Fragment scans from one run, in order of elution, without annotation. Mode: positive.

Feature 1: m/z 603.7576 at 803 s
ProductMz	rel_int (%)
584.401	100
561.063	93
483.225	85
586.241	82
421.239	77
585.515	74
585.141	70
574.287	54
560.292	51
503.301	47
593.897	46
461.118	46
567.272	42
521.345	42
409.340	41
305.081	41
587.287	40
546.522	39
282.241	38
265.320	37
210.053	37
583.896	36
427.460	36
562.844	34
353.123	34
562.275	33
556.865	32
555.993	32

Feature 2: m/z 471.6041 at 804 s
ProductMz	rel_int (%)
429.209	100
188.038	83
422.429	81
358.834	47
208.980	40
427.287	37
427.804	36
341.053	34
393.209	34
395.803	32
446.754	32
452.505	31
340.001	31
421.210	29
213.105	27
399.375	27
425.993	27
435.220	24
388.803	22
196.241	22
289.053	22
413.178	21
291.147	20
380.023	20
300.241	19
401.272	19
469.429	18
449.460	17

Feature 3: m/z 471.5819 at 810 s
ProductMz	rel_int (%)
332.373	100
442.320	94
305.138	85
339.144	79
452.390	78
427.254	74
329.148	68
340.127	67
453.364	66
334.943	61
399.260	51
350.678	50
360.131	49
410.290	48
188.081	48
285.116	48
424.721	45
328.172	44
425.280	43
327.132	42
300.264	42
434.268	41
385.425	41
248.991	41
337.201	40
414.120	40
437.241	37
389.121	37

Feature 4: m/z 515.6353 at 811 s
ProductMz	rel_int (%)
507.293	100
497.111	60
496.333	60
498.158	56
469.343	41
395.144	38
495.059	31
347.109	27
345.116	26
256.300	24
458.805	23
339.229	22
471.195	22
257.324	22
341.169	21
379.196	21
477.349	20
481.323	20
396.131	20
506.930	19
504.848	19
279.085	18
269.237	18
499.175	18
367.361	18
471.353	17
228.105	17
360.140	17

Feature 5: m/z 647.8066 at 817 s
ProductMz	rel_int (%)
441.268	100
591.309	40
385.241	33
442.246	26
592.336	21
347.153	16
329.142	14
629.295	11
235.066	10
291.086	10
599.452	10
386.186	9
535.297	8
601.443	8
630.570	7
479.254	7
273.150	6
189.098	5
423.252	4
337.179	4
235.968	4
631.428	4
403.235	3
292.127	3
600.427	3
330.842	3
197.010	3
348.245	3

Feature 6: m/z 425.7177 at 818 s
ProductMz	rel_int (%)
408.337	100
407.246	62
409.272	51
365.146	18
283.070	16
406.243	15
281.174	14
313.286	13
173.063	13
217.191	12
397.249	12
299.129	12
247.161	11
265.210	11
379.108	10
239.049	10
339.303	9
383.283	9
255.096	9
227.025	8
197.082	8
337.120	8
167.030	8
391.302	8
417.209	7
301.217	7
284.741	7
367.192	7

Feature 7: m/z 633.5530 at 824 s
ProductMz	rel_int (%)
601.198	100
602.217	42
603.207	11
499.229	6
344.129	3
346.203	3
500.184	3
309.048	3
574.406	2
343.238	2

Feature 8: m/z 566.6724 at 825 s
ProductMz	rel_int (%)
387.256	100
341.312	67
387.732	47
388.232	44
342.331	16
388.740	12
507.258	9
389.208	8
385.800	7
509.194	6
415.201	6
359.257	5
386.264	5
254.145	4
489.253	3
508.264	3
433.233	2

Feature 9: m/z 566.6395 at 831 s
ProductMz	rel_int (%)
551.363	100
387.222	61
341.295	52
387.719	34
388.207	27
327.152	19
548.527	16
550.429	10
388.779	8
359.178	8
342.300	6
386.713	5
547.343	5
389.254	5
508.178	5
386.255	4
507.403	4
525.256	4
313.029	4
417.040	4
312.147	4
507.067	4
523.146	3
549.634	3
435.366	3
357.198	3
548.203	3
541.719	3

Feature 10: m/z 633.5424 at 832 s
ProductMz	rel_int (%)
601.207	100
631.418	60
602.236	51
615.202	18
616.307	17
603.217	13
573.472	12
575.337	11
499.151	10
596.355	9
614.351	9
597.241	8
613.196	8
589.226	7
614.679	7
574.325	7
587.495	7
599.459	6
346.101	6
504.356	6
500.108	6
613.526	6
627.667	6
335.275	6
569.224	6
377.252	6
612.315	6
503.369	6

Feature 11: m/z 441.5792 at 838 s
ProductMz	rel_int (%)
235.112	100
241.081	97
399.160	85
423.378	84
422.079	72
424.381	71
145.047	70
286.209	70
337.139	69
191.169	67
135.101	64
215.244	57
288.210	55
433.209	53
227.075	53
261.101	52
223.022	49
405.226	49
335.045	47
177.122	47
273.210	47
262.053	45
381.022	45
203.117	44
408.232	43
395.242	43
289.151	40
406.216	39

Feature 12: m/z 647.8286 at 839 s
ProductMz	rel_int (%)
441.242	100
591.314	45
385.190	30
592.346	24
442.268	22
329.170	13
599.448	13
291.028	12
235.025	11
347.116	11
386.238	10
535.280	9
613.280	8
601.304	7
337.113	6
593.346	5
387.179	4
603.286	4
479.239	4
457.152	3
273.112	3
367.119	3
423.152	3
602.428	3
600.591	3
489.271	3
189.060	3
292.093	3

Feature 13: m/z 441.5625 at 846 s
ProductMz	rel_int (%)
423.359	100
422.360	27
424.396	23
395.382	18
261.104	17
235.172	16
412.313	15
197.988	15
159.109	15
397.337	14
421.308	13
215.945	12
189.082	12
357.260	12
417.147	11
327.245	11
377.334	10
313.160	10
301.742	10
243.068	10
177.110	9
336.256	9
285.137	9
215.105	9
309.209	8
423.021	8
409.288	8
271.266	8

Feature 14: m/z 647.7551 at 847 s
ProductMz	rel_int (%)
441.268	100
591.335	38
385.211	28
442.263	26
592.340	19
329.165	17
347.150	12
645.452	10
235.025	9
291.102	9
386.221	8
535.245	6
330.154	5
629.337	4
403.288	4
599.506	4
367.077	4
457.251	3
593.384	3
443.288	3
337.119	3
273.077	3
391.077	3
602.402	3
601.387	3
603.348	3
424.181	2
609.385	2

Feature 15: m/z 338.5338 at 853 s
ProductMz	rel_int (%)
134.101	100
267.150	56
266.203	19
135.068	13
268.153	8
106.117	7
282.222	7
226.153	4
321.277	4
283.212	4
169.996	4
252.209	3
322.144	3
303.273	3
269.093	2
249.272	2

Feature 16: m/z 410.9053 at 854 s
ProductMz	rel_int (%)
285.125	100
353.241	35
393.261	33
339.180	27
283.124	18
391.249	18
269.093	15
267.135	15
354.223	15
189.090	14
229.099	13
286.117	13
340.138	12
297.115	11
392.272	11
364.317	10
284.091	10
133.108	9
227.136	9
257.098	8
287.132	8
341.238	8
325.171	8
321.119	8
394.265	7
239.187	6
190.078	6
141.092	6

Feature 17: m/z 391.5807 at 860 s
ProductMz	rel_int (%)
149.002	100
279.067	24
166.976	23
149.969	8
112.983	4
260.822	4
280.112	4
167.960	2

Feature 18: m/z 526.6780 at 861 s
ProductMz	rel_int (%)
270.240	100
300.227	17
282.236	9
509.348	5
301.361	5
483.209	4
508.413	4
508.610	3
493.374	3
510.365	2

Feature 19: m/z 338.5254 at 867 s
ProductMz	rel_int (%)
321.275	100
303.287	99
304.305	22
322.272	22
135.132	13
149.095	13
163.151	10
191.166	9
268.256	8
177.144	8
282.261	7
254.221	6
205.184	6
111.124	6
121.159	6
219.199	5
198.175	5
153.141	5
226.253	5
240.262	5
233.200	5
109.140	4
247.209	4
184.232	4
125.112	4
114.117	4
156.170	4
207.214	4

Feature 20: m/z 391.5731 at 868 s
ProductMz	rel_int (%)
148.989	100
279.069	29
268.145	29
167.005	21
113.077	7
149.988	6
289.160	6
267.127	5
260.260	4
269.138	4
307.142	3
373.260	3
199.094	3
253.096	3
290.170	3
265.180	3
321.249	2
259.829	2
260.967	2
121.011	2
303.197	2
195.087	2
295.163	2
263.214	2
233.119	2

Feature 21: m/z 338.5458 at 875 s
ProductMz	rel_int (%)
303.292	100
321.279	87
304.290	27
322.295	24
240.180	10
177.127	8
149.129	8
135.106	8
205.170	8
111.113	7
212.199	7
163.105	7
226.147	6
254.244	6
233.220	6
121.140	5
125.085	5
109.144	4
191.083	4
268.188	4
282.294	4
198.135	4
184.139	4
221.147	4
247.167	4
123.165	3
151.139	3
296.281	3

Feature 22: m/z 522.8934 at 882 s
ProductMz	rel_int (%)
298.335	100
270.285	76
299.325	20
271.272	16
296.331	3
300.244	2
394.210	2
367.096	2
506.389	2
471.467	2
297.174	2

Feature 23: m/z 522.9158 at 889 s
ProductMz	rel_int (%)
270.257	100
298.337	99
396.347	94
504.293	56
264.221	26
265.249	23
505.285	22
506.349	17
418.412	16
299.304	16
503.319	14
271.241	11
465.314	11
394.287	10
378.370	9
268.321	8
272.189	8
339.062	7
365.232	7
282.241	7
296.367	6
283.168	6
452.432	6
504.847	6
393.128	6
175.024	6
251.166	6
323.272	6

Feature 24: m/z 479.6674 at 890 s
ProductMz	rel_int (%)
197.071	100
460.351	44
427.475	26
462.391	26
352.994	24
461.213	22
349.144	22
435.284	18
195.021	17
428.387	16
368.221	15
378.345	15
379.250	14
332.280	12
238.948	12
253.056	12
223.117	11
298.324	11
265.110	11
239.209	11
219.070	10
351.272	10
283.258	10
429.363	9
395.257	9
409.208	9
436.297	9
416.242	9

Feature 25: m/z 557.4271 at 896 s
ProductMz	rel_int (%)
299.343	100
298.294	73
431.167	23
540.444	21
300.330	21
538.369	19
371.262	15
539.446	15
324.960	12
537.386	12
471.297	11
301.196	9
309.105	7
283.253	7
555.519	6
363.211	6
512.334	6
537.616	5
518.993	5
541.581	5
503.303	5
432.135	5
189.140	5
313.067	5
499.378	4
442.428	4
513.118	4
289.239	4

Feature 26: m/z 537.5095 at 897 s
ProductMz	rel_int (%)
255.101	100
491.383	57
256.094	21
197.060	14
492.395	12
213.110	7
519.357	5
493.328	5
490.415	4
239.048	3
341.075	3
518.210	2
292.214	2
298.343	2
198.077	2
341.248	2
283.258	2

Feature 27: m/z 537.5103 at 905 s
ProductMz	rel_int (%)
255.100	100
256.108	15
197.028	13
213.108	7
491.348	6
493.316	4
520.424	3
261.063	3
221.078	3
519.455	3
492.207	3
214.159	2
479.837	2
212.890	2
497.116	2
475.216	2

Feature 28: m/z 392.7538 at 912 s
ProductMz	rel_int (%)
265.111	100
266.083	81
173.043	47
148.989	38
268.174	37
267.153	24
213.118	19
375.331	18
134.106	17
279.005	15
171.091	15
321.153	11
251.139	11
335.210	11
323.163	10
307.093	10
211.043	9
322.304	9
249.079	9
269.097	8
241.082	8
349.305	8
296.164	8
209.126	7
166.953	7
157.046	7
239.034	6
150.940	6

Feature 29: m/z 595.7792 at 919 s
ProductMz	rel_int (%)
313.172	100
255.130	25
271.090	12
314.164	7
256.062	3

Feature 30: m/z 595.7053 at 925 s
ProductMz	rel_int (%)
313.150	100
255.104	24
314.180	22
271.089	18
213.083	5
256.015	4
272.132	3
455.174	2
440.992	2

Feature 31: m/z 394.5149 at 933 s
ProductMz	rel_int (%)
268.147	100
134.086	99
323.164	37
269.156	32
322.211	29
267.140	19
335.208	16
199.084	14
282.216	11
211.137	10
135.069	9
239.091	9
251.193	8
324.170	7
227.160	6
252.142	5
225.146	5
171.052	4
270.152	4
309.100	4
297.278	4
375.268	4
173.166	3
281.103	3
145.071	3
295.132	3
283.136	3
212.169	3

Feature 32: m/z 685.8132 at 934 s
ProductMz	rel_int (%)
515.417	100
405.224	51
383.178	19
623.460	17
629.334	15
494.334	10
194.990	10
648.365	8
672.648	7
630.209	7
478.289	7
670.368	6
461.023	4
669.242	4

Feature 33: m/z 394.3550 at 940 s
ProductMz	rel_int (%)
268.124	100
269.138	36
267.118	24
134.106	23
335.200	18
323.184	14
251.133	9
211.100	8
199.079	8
322.178	7
283.260	7
291.149	6
213.074	6
375.304	6
200.086	5
223.142	5
249.145	4
265.085	4
253.148	4
241.074	4
183.049	4
173.115	4
336.228	4
270.105	3
225.073	3
224.104	3
135.136	3
309.268	3

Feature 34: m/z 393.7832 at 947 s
ProductMz	rel_int (%)
268.150	100
134.091	39
269.124	32
267.160	21
323.233	20
335.201	13
322.224	12
199.112	9
251.123	9
337.265	9
211.074	8
270.202	7
213.176	7
375.227	7
283.217	7
309.155	6
377.304	6
227.130	6
173.165	5
171.041	4
324.267	4
225.046	4
253.132	3
305.131	3
291.086	3
252.208	3
241.112	3
249.135	3

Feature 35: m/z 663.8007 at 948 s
ProductMz	rel_int (%)
607.313	100
551.290	83
552.218	29
608.307	23
495.260	22
496.267	16
553.281	7
552.316	5
549.320	4
497.331	3
609.336	3
607.837	3

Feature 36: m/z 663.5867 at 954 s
ProductMz	rel_int (%)
607.330	100
551.297	83
552.258	35
495.277	28
496.273	23
608.275	19
489.356	5
336.113	4
503.326	3
549.308	2
405.307	2
617.444	2
490.294	2
607.864	2

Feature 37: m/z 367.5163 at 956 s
ProductMz	rel_int (%)
176.993	100
312.312	28
130.166	21
267.131	10
178.020	6
349.334	3
229.101	3
331.222	3
296.294	2
295.175	2
365.084	2

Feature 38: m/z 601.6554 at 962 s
ProductMz	rel_int (%)
349.154	100
350.112	16
459.327	12
460.293	7
592.366	6
545.332	4
518.491	3
460.524	3
233.065	3
486.366	3
526.928	3
599.334	2
543.273	2
445.272	2

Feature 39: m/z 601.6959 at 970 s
ProductMz	rel_int (%)
349.154	100
350.129	21
459.351	19
584.410	14
321.122	12
599.418	12
557.337	10
460.344	8
175.102	8
545.338	6
517.138	5
502.741	5
311.210	5
375.181	5
415.122	5
582.491	4
571.178	4
294.254	4
283.155	4
564.433	4
269.127	4
414.868	4
555.377	4
319.235	4
222.236	4
550.541	4
393.223	3
585.517	3

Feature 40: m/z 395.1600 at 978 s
ProductMz	rel_int (%)
134.106	100
377.227	55
268.156	55
323.183	54
269.165	46
311.225	31
322.187	25
211.077	16
267.153	16
251.233	15
293.227	14
348.173	14
393.209	13
349.282	11
378.315	11
135.131	10
282.158	10
223.130	10
309.143	10
173.059	9
335.211	9
375.278	9
195.110	9
295.191	9
291.227	9
253.208	9
213.113	9
336.254	8

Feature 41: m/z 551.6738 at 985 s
ProductMz	rel_int (%)
534.508	100
465.206	83
509.307	74
298.261	55
493.260	42
323.245	40
467.159	39
532.499	38
535.519	37
389.300	36
448.804	32
238.922	31
294.269	30
522.459	29
468.210	29
462.147	29
395.246	29
295.137	27
343.203	27
344.242	27
509.505	27
480.870	26
466.254	26
533.261	26
504.274	25
507.225	25
312.273	23
268.219	23

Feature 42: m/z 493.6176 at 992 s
ProductMz	rel_int (%)
381.235	100
382.210	23
269.084	15
383.189	3

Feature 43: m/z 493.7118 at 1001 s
ProductMz	rel_int (%)
381.227	100
382.198	22
477.378	13
443.424	12
474.379	12
269.030	10
444.470	8
445.444	8
462.519	6
299.258	5
475.343	5
259.275	5
321.040	5
337.064	4
447.233	4
447.030	4
269.233	4
342.226	4
169.147	4
377.297	4
301.183	4
421.299	4
239.075	4
396.272	3
449.393	3
374.246	3
392.318	3
344.089	3

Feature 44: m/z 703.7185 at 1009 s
ProductMz	rel_int (%)
569.290	100
531.281	66
259.001	61
577.229	59
685.371	58
530.285	56
371.136	56
686.415	47
514.553	47
684.032	45
355.045	44
668.485	43
675.523	43
313.276	41
701.555	39
647.460	38
663.210	38
496.151	37
419.227	37
477.399	36
548.363	33
687.510	32
443.272	30
560.898	30
378.209	29
421.064	27
528.276	27
673.450	26

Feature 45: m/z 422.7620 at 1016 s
ProductMz	rel_int (%)
336.220	100
337.225	42
134.107	15
350.256	13
322.172	10
148.068	10
351.219	9
195.069	7
338.206	7
377.260	7
296.234	5
364.243	3
239.068	3
120.096	3
149.084	2
297.126	2
365.284	2

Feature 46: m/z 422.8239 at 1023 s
ProductMz	rel_int (%)
336.216	100
337.233	24
195.063	16
350.211	11
148.168	10
377.056	9
351.211	8
322.216	8
134.120	7
338.207	6
239.104	5
296.212	5
376.783	4
378.256	3
364.239	3
377.291	3
365.171	3
308.183	2
323.267	2
292.258	2
269.217	2
133.102	2

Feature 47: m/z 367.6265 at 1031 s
ProductMz	rel_int (%)
177.016	100
267.103	17
178.008	14
229.134	8
348.191	5
324.328	4
162.984	3
176.207	3
312.179	2
323.148	2
349.087	2
281.013	2
311.214	2

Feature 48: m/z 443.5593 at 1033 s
ProductMz	rel_int (%)
261.077	100
315.135	46
427.220	24
407.215	20
414.280	19
271.086	18
408.209	16
415.299	15
424.337	14
397.104	12
400.709	12
202.858	11
359.205	11
293.143	11
316.187	11
302.190	10
245.043	10
426.226	10
401.335	9
272.928	9
399.236	9
215.272	9
425.176	9
314.125	9
235.034	8
357.210	8
284.116	8
412.209	8

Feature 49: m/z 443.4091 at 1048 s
ProductMz	rel_int (%)
261.005	100
315.303	27
426.108	23
427.096	18
374.872	18
271.095	18
397.383	17
261.104	16
317.275	16
407.247	16
425.096	15
386.269	15
384.301	15
398.254	15
313.148	15
383.342	14
374.331	13
192.834	12
316.089	12
171.022	12
306.748	12
344.210	12
435.215	11
258.178	11
308.929	11
367.059	11
238.928	11
275.092	10

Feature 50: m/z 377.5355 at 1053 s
ProductMz	rel_int (%)
293.186	100
251.145	37
253.134	19
307.177	17
294.180	16
283.207	16
183.097	15
297.179	13
252.171	12
279.186	8
237.137	8
227.158	7
269.193	7
197.124	7
195.065	7
225.128	7
254.158	6
209.100	6
185.110	6
335.234	6
199.111	5
311.259	5
241.089	5
295.160	4
321.165	4
284.211	4
223.114	4
171.129	4

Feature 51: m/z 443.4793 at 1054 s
ProductMz	rel_int (%)
261.098	100
425.209	66
427.112	57
316.203	55
401.229	41
379.182	37
315.148	35
426.052	33
344.230	33
399.264	30
398.034	29
311.178	27
187.119	26
287.959	26
338.149	26
304.148	25
356.214	24
351.156	24
329.203	23
414.218	23
345.274	23
352.243	22
386.241	22
400.172	22
357.266	22
343.129	21
287.147	21
249.145	21

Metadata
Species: Fungi
MS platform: amaZon X
Preparation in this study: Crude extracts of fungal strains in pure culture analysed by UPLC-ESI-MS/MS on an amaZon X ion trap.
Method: UPLC-ESI-MS/MS, amaZon X
Setting: root endosphere isolate
Material: crude extract of pure fungal culture
Project: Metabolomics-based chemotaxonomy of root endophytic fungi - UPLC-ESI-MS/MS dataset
